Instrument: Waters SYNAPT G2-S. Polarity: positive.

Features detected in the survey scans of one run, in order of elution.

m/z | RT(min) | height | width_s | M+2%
803.703 | 13.51 | 5.2e2 | 9 | -
907.717 | 13.51 | 5.1e2 | 14 | -
219.135 | 13.54 | 2.3e3 | 207 | -
245.151 | 13.54 | 1.5e3 | 198 | -
194.093 | 13.54 | 8.5e2 | 93 | -
355.069 | 13.54 | 5.2e2 | 12 | -
230.119 | 13.54 | 5.0e2 | 24 | -
203.093 | 13.54 | 4.3e2 | 8 | -
193.145 | 13.56 | 2.0e3 | 202 | -
123.092 | 13.56 | 2.0e3 | 212 | -
213.089 | 13.56 | 7.5e2 | 94 | -
927.753 | 13.56 | 7.0e2 | 31 | -
187.126 | 13.56 | 6.7e2 | 64 | -
913.739 | 13.56 | 6.1e2 | 15 | -
228.232 | 13.56 | 5.8e2 | 67 | -
297.156 | 13.56 | 5.3e2 | 17 | -
337.273 | 13.56 | 5.2e2 | 15 | -
235.167 | 13.58 | 1.4e3 | 209 | -
255.134 | 13.58 | 9.6e2 | 211 | -
162.089 | 13.58 | 8.8e2 | 206 | -
207.125 | 13.58 | 7.1e2 | 104 | -
239.103 | 13.58 | 6.7e2 | 78 | -
326.378 | 13.58 | 5.3e2 | 18 | -
787.620 | 13.58 | 5.1e2 | 9 | -
606.551 | 13.58 | 4.8e2 | 7 | -
216.124 | 13.59 | 1.9e3 | 210 | -
262.177 | 13.59 | 7.1e2 | 67 | -
236.187 | 13.59 | 4.7e2 | 9 | -
246.170 | 13.59 | 4.6e2 | 7 | -
822.752 | 13.61 | 1.8e3 | 43 | -
901.749 | 13.61 | 8.9e2 | 41 | -
244.155 | 13.61 | 5.8e2 | 22 | -
688.908 | 13.61 | 5.1e2 | 22 | -
817.715 | 13.61 | 5.0e2 | 8 | -
223.166 | 13.61 | 4.8e2 | 12 | -
164.119 | 13.63 | 2.2e3 | 209 | -
130.159 | 13.63 | 1.9e3 | 202 | -
203.128 | 13.63 | 1.1e3 | 202 | -
260.161 | 13.63 | 1.1e3 | 207 | -
147.078 | 13.63 | 5.1e2 | 14 | -
268.130 | 13.64 | 1.0e3 | 202 | -
409.183 | 13.64 | 9.0e2 | 154 | -
177.096 | 13.64 | 8.1e2 | 22 | -
247.130 | 13.64 | 7.0e2 | 60 | -
156.113 | 13.64 | 6.8e2 | 87 | -
243.134 | 13.66 | 1.7e3 | 201 | -
256.130 | 13.66 | 1.3e3 | 199 | -
160.087 | 13.66 | 1.0e3 | 211 | -
910.732 | 13.66 | 7.4e2 | 96 | -
714.474 | 13.66 | 7.2e2 | 29 | -
253.118 | 13.66 | 6.8e2 | 58 | -
133.076 | 13.69 | 1.1e3 | 219 | -
141.114 | 13.69 | 1.0e3 | 211 | -
688.407 | 13.69 | 7.3e2 | 85 | -
155.154 | 13.69 | 7.3e2 | 32 | -
281.099 | 13.69 | 5.1e2 | 16 | -
648.936 | 13.69 | 4.8e2 | 8 | -
738.964 | 13.69 | 4.7e2 | 5 | -
181.145 | 13.70 | 2.1e3 | 211 | -
135.078 | 13.70 | 1.0e3 | 178 | -
199.180 | 13.70 | 8.5e2 | 238 | -
139.106 | 13.70 | 7.8e2 | 12 | -
108.068 | 13.70 | 6.9e2 | 65 | -
183.160 | 13.70 | 6.8e2 | 88 | -
604.409 | 13.70 | 6.2e2 | 35 | -
399.249 | 13.70 | 5.0e2 | 21 | -
207.137 | 13.72 | 6.3e2 | 22 | -
335.124 | 13.72 | 5.9e2 | 20 | -
181.128 | 13.72 | 5.6e2 | 7 | -
272.161 | 13.74 | 9.4e2 | 193 | -
827.661 | 13.74 | 7.2e2 | 6 | -
660.308 | 13.74 | 6.4e2 | 8 | -
172.093 | 13.74 | 6.3e2 | 41 | -
237.182 | 13.74 | 6.2e2 | 36 | -
355.069 | 13.74 | 5.8e2 | 10 | -
127.105 | 13.74 | 5.7e2 | 18 | -
637.389 | 13.74 | 5.7e2 | 44 | -
269.150 | 13.74 | 5.2e2 | 18 | -
220.155 | 13.76 | 1.6e3 | 203 | -
137.092 | 13.76 | 1.1e3 | 32 | -
150.078 | 13.76 | 7.0e2 | 26 | -
273.167 | 13.76 | 6.7e2 | 20 | -
725.439 | 13.76 | 6.5e2 | 23 | -
674.337 | 13.76 | 6.0e2 | 61 | -
618.432 | 13.76 | 5.9e2 | 28 | -
703.505 | 13.76 | 5.2e2 | 20 | -
829.668 | 13.77 | 1.5e3 | 201 | -
680.915 | 13.77 | 1.1e3 | 31 | -
824.766 | 13.77 | 8.1e2 | 22 | -
359.240 | 13.77 | 7.2e2 | 162 | -
149.107 | 13.77 | 6.7e2 | 46 | -
867.682 | 13.77 | 6.4e2 | 19 | -
949.758 | 13.77 | 5.6e2 | 22 | -
153.077 | 13.77 | 5.3e2 | 12 | -
847.698 | 13.79 | 1.3e3 | 85 | -
841.668 | 13.79 | 1.2e3 | 70 | -
178.133 | 13.79 | 1.0e3 | 211 | -
584.371 | 13.79 | 8.1e2 | 20 | -
706.481 | 13.79 | 6.8e2 | 18 | -
816.655 | 13.79 | 6.1e2 | 72 | -
592.866 | 13.79 | 6.0e2 | 18 | -
692.962 | 13.79 | 6.0e2 | 39 | -
856.687 | 13.79 | 5.9e2 | 28 | -
937.732 | 13.79 | 5.2e2 | 29 | -
813.689 | 13.79 | 5.2e2 | 17 | -
485.302 | 13.81 | 1.9e3 | 7 | -
469.328 | 13.81 | 1.6e3 | 8 | -
801.638 | 13.81 | 7.7e2 | 89 | -
927.764 | 13.81 | 7.6e2 | 98 | -
710.421 | 13.81 | 6.6e2 | 12 | -
375.214 | 13.81 | 6.0e2 | 88 | -
939.742 | 13.81 | 5.9e2 | 26 | -
670.949 | 13.81 | 5.8e2 | 12 | -
787.621 | 13.81 | 5.1e2 | 20 | -
241.203 | 13.83 | 1.7e3 | 19 | -
228.123 | 13.83 | 9.2e2 | 207 | -
376.176 | 13.83 | 6.8e2 | 10 | -
158.096 | 13.85 | 1.2e3 | 231 | -
909.730 | 13.85 | 1.1e3 | 216 | -
317.049 | 13.85 | 1.0e3 | 223 | -
603.910 | 13.85 | 9.7e2 | 19 | -
901.731 | 13.85 | 7.8e2 | 32 | -
614.880 | 13.85 | 6.5e2 | 26 | -
119.060 | 13.85 | 6.4e2 | 45 | -
259.108 | 13.85 | 5.8e2 | 18 | -
861.715 | 13.85 | 5.7e2 | 44 | -
651.413 | 13.85 | 5.4e2 | 14 | -
242.138 | 13.85 | 4.8e2 | 9 | -
694.940 | 13.87 | 1.2e3 | 13 | -
255.219 | 13.87 | 9.5e2 | 13 | -
692.462 | 13.87 | 9.0e2 | 17 | -
881.699 | 13.87 | 8.2e2 | 218 | -
813.636 | 13.87 | 7.5e2 | 80 | -
622.369 | 13.87 | 6.0e2 | 10 | -
830.725 | 13.89 | 1.5e3 | 23 | -
815.652 | 13.89 | 1.4e3 | 214 | -
911.739 | 13.89 | 1.1e3 | 211 | -
122.924 | 13.89 | 8.0e2 | 18 | -
913.758 | 13.89 | 7.2e2 | 97 | -
803.658 | 13.89 | 7.1e2 | 10 | -
666.343 | 13.89 | 5.3e2 | 21 | -
819.671 | 13.90 | 2.1e3 | 221 | -
705.983 | 13.90 | 6.9e2 | 13 | -
124.050 | 13.90 | 5.4e2 | 10 | -
193.121 | 13.90 | 5.0e2 | 9 | -
702.429 | 13.92 | 1.6e3 | 14 | -
886.730 | 13.92 | 1.4e3 | 75 | -
919.712 | 13.92 | 9.3e2 | 180 | -
858.756 | 13.92 | 7.6e2 | 41 | -
830.675 | 13.92 | 6.9e2 | 18 | -
644.330 | 13.92 | 6.6e2 | 41 | -
664.937 | 13.92 | 5.8e2 | 14 | -
910.785 | 13.92 | 5.0e2 | 35 | -
182.190 | 13.94 | 1.7e3 | 232 | -
869.752 | 13.94 | 1.1e3 | 212 | -
803.650 | 13.94 | 8.7e2 | 98 | -
349.182 | 13.94 | 7.9e2 | 97 | -
830.671 | 13.94 | 7.1e2 | 91 | -
789.633 | 13.94 | 6.6e2 | 25 | -
199.097 | 13.94 | 5.6e2 | 36 | -
825.693 | 13.94 | 5.6e2 | 15 | -
103.955 | 13.95 | 2.1e3 | 221 | -
215.126 | 13.95 | 1.8e3 | 221 | -
855.684 | 13.95 | 1.1e3 | 169 | -
642.422 | 13.95 | 7.4e2 | 14 | -
803.701 | 13.95 | 6.6e2 | 20 | -
817.715 | 13.95 | 6.0e2 | 14 | -
813.694 | 13.95 | 5.7e2 | 10 | -
387.136 | 13.95 | 5.3e2 | 7 | -
146.980 | 13.98 | 2.4e3 | 220 | -
373.120 | 13.98 | 1.9e3 | 159 | -
357.146 | 13.98 | 1.8e3 | 12 | -
139.050 | 13.98 | 1.3e3 | 14 | -
305.156 | 13.98 | 1.1e3 | 228 | -
686.448 | 13.98 | 7.9e2 | 19 | -
912.745 | 13.98 | 6.9e2 | 80 | -
895.767 | 13.98 | 6.6e2 | 19 | -
620.409 | 13.98 | 6.5e2 | 14 | -
831.731 | 13.98 | 6.3e2 | 20 | -
123.965 | 13.98 | 6.1e2 | 10 | -
414.269 | 13.98 | 5.9e2 | 19 | -
491.299 | 13.98 | 5.4e2 | 14 | -
569.362 | 14.00 | 1.5e3 | 8 | -
261.131 | 14.00 | 1.4e3 | 221 | -
691.963 | 14.00 | 1.1e3 | 4 | -
154.990 | 14.00 | 9.0e2 | 18 | -
664.435 | 14.00 | 7.8e2 | 47 | -
337.273 | 14.00 | 7.1e2 | 11 | -
394.301 | 14.00 | 6.1e2 | 31 | -
410.283 | 14.00 | 5.4e2 | 5 | -
581.900 | 14.00 | 5.3e2 | 10 | -
268.263 | 14.02 | 2.5e3 | 10 | -
365.277 | 14.02 | 1.9e3 | 19 | -
118.086 | 14.02 | 1.8e3 | 12 | -
371.326 | 14.02 | 1.5e3 | 11 | -
553.389 | 14.02 | 1.2e3 | 8 | -
194.117 | 14.02 | 7.9e2 | 18 | -
453.785 | 14.02 | 6.0e2 | 8 | -
867.689 | 14.02 | 5.5e2 | 17 | -
395.220 | 14.03 | 1.9e3 | 5 | -
